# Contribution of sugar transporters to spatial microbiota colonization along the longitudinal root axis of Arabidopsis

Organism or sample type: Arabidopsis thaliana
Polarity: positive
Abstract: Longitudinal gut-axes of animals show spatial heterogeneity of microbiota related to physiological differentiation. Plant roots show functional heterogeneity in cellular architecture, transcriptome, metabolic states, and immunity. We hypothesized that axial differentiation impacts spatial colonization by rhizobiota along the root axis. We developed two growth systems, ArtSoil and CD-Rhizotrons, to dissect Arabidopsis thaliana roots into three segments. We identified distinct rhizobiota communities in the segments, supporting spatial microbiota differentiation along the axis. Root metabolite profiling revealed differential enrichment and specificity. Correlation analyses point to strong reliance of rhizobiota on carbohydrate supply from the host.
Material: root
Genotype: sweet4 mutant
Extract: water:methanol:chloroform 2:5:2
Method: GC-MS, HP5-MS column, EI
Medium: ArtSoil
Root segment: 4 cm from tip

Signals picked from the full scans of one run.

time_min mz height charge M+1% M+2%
13.74 277.1 5.2e3 - - -
13.74 204.1 4.9e3 - - -
13.74 206.1 2.0e3 - - -
13.75 103.0 1.5e4 - - -
13.75 205.1 7.5e3 - - -
13.75 189.0 7.3e3 - - -
13.75 333.1 7.1e3 1 27 17
13.75 219.1 3.2e3 - - -
13.75 276.0 3.1e3 - - -
13.75 307.1 8.4e3 1 26 17
13.75 305.1 7.2e3 - - -
13.75 331.1 2.6e3 - - -
13.75 278.0 1.8e3 - - -
13.80 118.0 2.5e3 - - -
13.82 119.0 4.4e3 - - -
13.82 65.0 7.1e3 - - -
13.82 91.0 1.2e4 - - -
13.82 93.0 1.0e4 - - -
13.82 94.0 6.1e3 - - -
13.82 92.0 2.5e3 - - -
13.83 107.0 5.4e3 - - -
13.83 186.0 1.8e3 - - -
13.84 245.1 2.6e3 - - -
13.84 334.2 1.7e4 1 33 15
13.84 128.1 9.4e3 - - -
13.84 258.1 5.5e3 - - -
13.84 172.0 3.1e3 - - -
13.84 218.0 2.8e3 - - -
13.84 156.0 2.4e3 - - -
13.84 219.0 2.2e3 - - -
13.84 259.1 2.0e3 - - -
13.84 82.0 1.9e3 - - -
13.85 244.1 8.9e3 - - -
13.85 392.1 2.5e3 1 39 25
13.85 302.1 2.2e3 - - -
13.87 204.1 1.0e4 - - -
13.87 205.0 3.9e3 - - -
13.88 327.0 5.1e3 1 34 26
13.88 384.9 2.5e3 1 36 -
13.88 249.0 2.2e3 1 26 -
